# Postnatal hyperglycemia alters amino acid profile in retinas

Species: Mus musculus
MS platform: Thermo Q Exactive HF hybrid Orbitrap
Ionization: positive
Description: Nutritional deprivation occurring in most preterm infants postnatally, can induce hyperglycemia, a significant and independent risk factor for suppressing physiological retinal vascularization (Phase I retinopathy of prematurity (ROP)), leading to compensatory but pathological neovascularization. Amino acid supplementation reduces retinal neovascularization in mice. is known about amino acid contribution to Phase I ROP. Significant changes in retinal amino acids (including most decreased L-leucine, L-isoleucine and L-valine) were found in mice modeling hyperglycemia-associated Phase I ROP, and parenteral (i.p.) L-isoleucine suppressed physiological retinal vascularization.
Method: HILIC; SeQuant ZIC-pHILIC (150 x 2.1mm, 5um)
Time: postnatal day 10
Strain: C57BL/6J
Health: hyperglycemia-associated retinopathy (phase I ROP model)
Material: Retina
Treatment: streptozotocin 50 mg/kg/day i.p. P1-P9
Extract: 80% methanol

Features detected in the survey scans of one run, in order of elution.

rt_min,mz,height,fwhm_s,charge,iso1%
9.00,415.2063,1.1e5,12,2,32
9.00,591.1776,7.4e4,15,-,-
9.00,146.1651,5.7e4,52,-,-
9.00,257.1856,5.4e4,7,-,-
9.00,206.1022,5.3e4,12,-,-
9.00,240.1087,5.2e4,18,-,-
9.00,401.1778,4.0e4,9,-,-
9.04,284.0115,3.4e5,9,1,11
9.04,250.1393,7.1e4,7,-,-
9.04,444.6180,4.6e4,8,-,-
9.06,217.1544,3.4e5,15,1,11
9.06,177.0869,6.2e4,33,-,-
9.06,279.2525,3.7e4,11,-,-
9.09,90.0556,3.2e5,16,-,-
9.09,164.0738,2.2e5,14,-,-
9.09,147.0472,1.4e5,12,-,-
9.09,155.0426,1.4e5,15,-,-
9.09,891.5853,1.2e5,13,-,-
9.09,285.1875,3.7e4,13,-,-
9.11,611.1550,8.7e4,27,-,-
9.11,103.0330,6.1e4,23,-,-
9.13,590.1769,3.3e5,23,-,-
9.13,248.1238,2.3e5,14,-,-
9.13,215.1388,1.8e5,20,-,-
9.13,279.1008,1.4e5,13,-,-
9.13,75.1005,4.6e4,28,-,-
9.13,173.0919,3.9e4,26,-,-
9.16,116.0022,3.6e5,7,-,-
9.16,405.1758,1.3e5,14,-,-
9.16,267.1196,7.3e4,19,-,-
9.16,605.1469,6.4e4,23,-,-
9.16,279.2502,5.3e4,29,-,-
9.16,68.0502,4.2e4,10,-,-
9.16,88.3559,4.0e4,14,-,-
9.18,123.0556,7.2e4,13,-,-
9.18,226.1930,5.4e4,28,-,-
9.20,124.0887,2.0e5,17,-,-
9.20,115.7254,1.5e5,18,-,-
9.20,116.4175,1.5e5,18,-,-
9.20,115.7278,1.5e5,18,-,-
9.20,819.2990,1.4e5,10,-,-
9.20,116.4148,1.3e5,12,-,-
9.20,114.0669,1.0e5,14,-,-
9.20,161.1000,5.8e4,17,-,-
9.20,324.0526,5.1e4,35,-,-
9.20,71.0629,5.0e4,14,-,-
9.20,78.2677,4.5e4,15,-,-
9.20,327.0077,4.2e4,14,-,-
9.23,98.0606,1.5e5,17,-,-
9.23,421.1442,1.2e5,11,-,-
9.23,651.2707,9.5e4,10,-,-
9.23,308.0849,6.3e4,32,-,-
9.23,305.9836,4.4e4,30,-,-
9.25,244.0944,1.7e5,11,-,-
9.25,194.0477,1.1e5,12,-,-
9.25,628.3165,8.7e4,18,-,-
9.25,353.4249,5.8e4,15,-,-
9.25,80.0501,4.9e4,35,-,-
9.27,237.1474,3.5e5,15,-,-
9.27,121.0877,2.5e5,17,-,-
9.27,160.0342,2.2e5,12,-,-
9.27,158.0923,1.9e5,15,-,-
9.27,115.7284,1.0e5,9,-,-
9.27,152.0705,8.2e4,14,-,-
9.27,112.0874,6.5e4,16,-,-
9.27,157.0787,5.4e4,21,-,-
9.27,100.5300,4.3e4,18,-,-
9.27,69.8126,3.7e4,17,-,-
9.29,70.0555,2.0e5,9,-,-
9.29,219.0186,1.7e5,19,-,-
9.29,116.4176,1.4e5,7,-,-
9.29,221.0169,9.2e4,12,-,-
9.29,253.1155,8.7e4,11,-,-
9.29,509.1367,8.4e4,14,-,-
9.29,904.7710,7.0e4,24,-,-
9.29,353.4291,6.3e4,15,-,-
9.29,333.1720,5.7e4,23,-,-
9.29,186.9374,5.5e4,12,-,-
9.29,461.6251,5.5e4,11,-,-
9.29,464.2890,4.7e4,17,-,-
9.29,279.2547,4.5e4,12,-,-
9.32,70.0765,2.3e5,12,-,-
9.32,163.0534,9.3e4,32,-,-
9.32,290.1596,7.5e4,11,-,-
9.34,258.1081,3.5e5,18,1,13
9.34,116.1398,1.4e5,7,-,-
9.34,319.1262,7.6e4,8,-,-
9.34,235.9128,5.9e4,8,-,-
9.34,84.0814,5.9e4,9,-,-
9.34,465.1726,5.9e4,17,-,-
9.34,186.1235,4.3e4,10,-,-
9.36,145.0994,2.7e5,6,-,-
9.36,211.1049,2.6e5,11,-,-
9.36,190.1070,1.8e5,19,-,-
9.36,297.1441,1.6e5,10,-,-
9.36,218.1535,5.2e4,6,-,-
9.36,218.1133,4.9e4,29,-,-
9.36,214.1265,3.4e4,13,-,-
9.38,126.0664,1.3e5,18,-,-
9.38,328.1615,9.3e4,24,-,-
